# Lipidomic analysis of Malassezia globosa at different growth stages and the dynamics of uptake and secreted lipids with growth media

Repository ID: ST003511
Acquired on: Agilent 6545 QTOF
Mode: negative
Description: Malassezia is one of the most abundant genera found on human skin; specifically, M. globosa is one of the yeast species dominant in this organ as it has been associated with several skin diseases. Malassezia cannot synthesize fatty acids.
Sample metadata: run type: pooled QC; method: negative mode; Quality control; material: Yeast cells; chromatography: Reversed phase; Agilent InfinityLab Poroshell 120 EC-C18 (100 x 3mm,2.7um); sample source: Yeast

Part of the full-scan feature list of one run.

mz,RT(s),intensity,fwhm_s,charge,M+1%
161.005,1187,1.1e3,3,-,-
694.639,1187,1.7e3,6,1,50
416.310,1188,1.0e3,5,-,-
415.319,1188,1.5e3,6,-,-
116.928,1191,1.4e3,7,-,-
501.305,1191,1.0e3,10,-,-
415.307,1193,1.1e3,2,-,-
1441.191,1194,1.1e3,7,-,-
312.174,1195,1.3e3,2,-,-
443.321,1195,1.1e3,3,-,-
444.322,1195,1.1e3,2,-,-
241.057,1195,1.0e3,6,-,-
1611.378,1195,2.9e3,4,1,104
1615.376,1195,2.0e3,5,1,54
460.315,1195,1.8e3,22,-,-
297.048,1196,1.3e3,8,-,-
1569.381,1196,1.3e3,3,1,83
1614.379,1196,2.3e3,5,-,-
166.042,1196,1.1e3,4,-,-
149.009,1197,1.7e3,3,-,-
1544.389,1197,1.2e3,4,1,94
240.061,1197,1.7e3,5,-,-
315.077,1197,1.1e3,5,-,-
1175.779,1198,1.6e3,15,-,-
145.049,1198,1.3e3,2,-,-
203.016,1199,1.7e3,4,-,-
175.873,1199,1.1e3,15,-,-
191.016,1200,1.7e3,4,-,-
174.007,1200,1.5e3,7,-,-
247.061,1200,1.2e3,8,-,-
128.998,1201,1.3e3,4,-,-
418.326,1201,1.2e3,9,-,-
118.996,1202,1.5e3,6,-,-
1028.869,1203,1.0e3,2,-,-
129.021,1204,1.3e3,4,-,-
218.929,1205,1.3e3,4,-,-
132.013,1205,1.4e3,3,-,-
532.319,1206,1.2e3,9,-,-
163.003,1206,1.1e3,5,-,-
146.012,1207,1.4e3,4,-,-
206.015,1207,1.3e3,7,-,-
1440.191,1208,1.0e3,19,-,-
142.925,1210,1.8e3,2,-,-
517.321,1210,1.5e3,31,-,-
157.014,1210,1.4e3,4,-,-
1359.328,1210,1.1e3,4,1,82
461.330,1211,1.3e3,18,-,-
207.011,1212,1.3e3,2,-,-
219.029,1213,1.2e3,6,-,-
490.317,1213,1.4e3,6,-,-
428.308,1213,1.1e3,3,-,-
234.027,1214,1.2e3,5,-,-
516.324,1214,2.1e3,45,-,-
460.316,1215,1.9e3,4,-,-
146.012,1216,1.9e3,1,-,-
118.997,1216,1.5e3,5,-,-
170.833,1217,1.0e3,17,-,-
156.013,1219,1.6e3,2,-,-
559.328,1219,1.2e3,37,-,-
162.007,1219,1.2e3,1,-,-
102.005,1219,1.0e3,9,-,-
147.009,1219,2.1e3,6,-,-
113.003,1219,1.7e3,2,-,-
104.997,1220,2.1e3,5,-,-
557.370,1220,1.0e3,9,-,-
1522.364,1221,1.8e3,4,-,-
1453.372,1221,1.6e3,4,1,114
513.328,1221,1.3e3,8,-,-
1498.363,1221,1.1e3,4,1,96
1457.373,1221,1.1e3,4,1,75
490.319,1224,1.2e3,9,-,-
825.630,1224,1.3e3,12,-,-
335.013,1224,1.1e3,21,-,-
429.304,1225,1.8e3,9,1,35
104.001,1225,1.3e3,6,-,-
157.016,1226,1.1e3,3,-,-
418.326,1226,1.3e3,9,-,-
461.311,1226,3.0e3,44,1,42
139.007,1227,1.7e3,9,-,-
1380.318,1227,2.3e3,5,-,-
1383.316,1227,1.4e3,5,1,61
340.204,1227,1.1e3,16,-,-
1493.313,1228,1.3e3,7,1,112
143.901,1228,2.4e3,16,-,-
415.320,1228,1.9e3,17,-,-
1379.317,1228,1.9e3,5,-,-
235.023,1228,1.1e3,10,-,-
1381.318,1228,2.9e3,4,1,69
1496.311,1228,1.5e3,5,-,-
371.067,1228,1.5e3,4,-,-
443.320,1228,1.0e3,4,-,-
458.317,1229,1.3e3,16,-,-
461.329,1229,1.0e3,8,-,-
530.321,1229,1.6e3,8,-,-
217.013,1229,1.0e3,1,-,-
205.014,1229,1.9e3,9,-,-
1497.311,1229,1.0e3,8,-,-
103.002,1230,2.8e3,4,-,-
157.014,1230,1.7e3,13,-,-
202.019,1231,1.8e3,14,-,-
113.003,1231,1.8e3,1,-,-
205.052,1231,1.2e3,4,-,-
1620.403,1233,1.2e3,4,-,-
149.009,1233,1.5e3,5,-,-
415.309,1234,1.1e3,4,-,-
813.601,1234,1.1e3,9,-,-
944.700,1234,1.6e3,3,2,165
187.004,1234,2.6e3,12,-,-
186.007,1234,2.0e3,10,-,-
232.013,1234,2.0e3,7,-,-
275.056,1234,1.0e3,4,-,-
1685.394,1235,2.4e3,5,1,154
447.315,1235,1.5e3,15,-,-
1619.407,1235,1.3e3,4,-,-
219.049,1235,2.3e3,9,-,-
291.052,1235,1.7e3,6,-,-
543.318,1235,1.2e3,22,-,-
233.009,1235,2.7e3,10,-,-
297.048,1235,1.6e3,4,-,-
166.041,1235,1.1e3,4,-,-
261.004,1235,1.0e3,7,-,-
204.997,1236,2.7e3,6,-,-
204.000,1236,1.8e3,6,-,-
218.053,1236,1.3e3,8,-,-
240.061,1236,1.3e3,5,-,-
1621.404,1236,1.1e3,4,-,-
473.313,1236,3.0e3,12,1,41
457.300,1237,1.5e3,11,-,-
145.049,1237,1.5e3,3,-,-
247.061,1237,1.3e3,3,-,-
290.055,1237,1.1e3,7,-,-
115.002,1238,1.4e3,10,-,-
429.269,1238,1.2e3,6,-,-
105.017,1238,1.5e3,8,-,-
134.894,1239,1.4e3,3,-,-
415.309,1239,1.1e3,2,-,-
783.565,1239,1.2e3,9,-,-
248.972,1240,1.2e3,12,-,-
559.330,1241,1.1e3,5,-,-
415.319,1242,1.7e3,10,-,-
490.314,1242,1.0e3,10,-,-
730.621,1243,1.6e3,60,-,-
134.894,1244,1.2e3,10,-,-
381.233,1246,1.2e3,20,-,-
112.006,1248,1.4e3,4,-,-
219.048,1248,1.2e3,3,-,-
461.330,1249,1.1e3,7,-,-
157.013,1250,1.9e3,2,-,-
232.012,1250,1.2e3,5,-,-
174.007,1251,1.4e3,3,-,-
805.985,1253,1.1e3,26,-,-
713.624,1253,1.0e3,5,-,-
104.997,1254,2.0e3,5,-,-
132.013,1254,1.4e3,6,-,-
461.330,1255,1.1e3,7,-,-
204.018,1255,1.1e3,11,-,-
530.321,1256,1.6e3,18,-,-
118.996,1257,1.1e3,15,-,-
490.319,1258,1.1e3,5,-,-
559.329,1258,1.0e3,15,-,-
162.006,1259,1.3e3,5,-,-
415.320,1261,1.6e3,35,-,-
1596.382,1262,1.9e3,4,-,-
128.998,1262,1.6e3,5,-,-
1531.391,1262,1.0e3,4,1,63
1527.392,1262,1.2e3,5,1,127
147.009,1263,1.6e3,6,-,-
205.015,1264,1.8e3,2,-,-
1176.782,1264,1.1e3,21,-,-
235.023,1264,1.4e3,2,-,-
453.290,1264,1.3e3,6,-,-
514.326,1264,2.6e3,41,-,-
501.308,1265,1.1e3,15,-,-
531.318,1266,1.9e3,21,-,-
146.012,1266,1.5e3,3,-,-
461.331,1266,1.4e3,11,-,-
132.867,1267,1.5e3,2,-,-
190.019,1268,1.4e3,13,-,-
513.328,1268,1.2e3,13,-,-
1720.419,1268,1.0e3,3,1,59
1759.415,1268,1.8e3,4,-,-
248.971,1268,1.3e3,5,-,-
825.630,1268,1.2e3,29,-,-
1718.422,1268,1.2e3,3,-,-
241.058,1268,1.0e3,6,-,-
1761.414,1269,2.8e3,5,1,78
314.081,1269,1.3e3,5,-,-
218.928,1269,1.1e3,4,-,-
1453.337,1269,2.1e3,5,-,-
1695.424,1269,1.4e3,3,1,39
149.009,1269,1.3e3,5,-,-
1571.328,1269,1.2e3,5,-,-
371.067,1269,1.2e3,7,-,-
297.048,1269,1.9e3,5,-,-
166.042,1269,1.2e3,4,-,-
1719.421,1269,1.0e3,6,-,-
1760.416,1270,2.8e3,5,-,-
240.061,1270,1.4e3,6,-,-
1692.422,1270,1.1e3,4,1,107
1454.338,1270,2.8e3,6,1,116
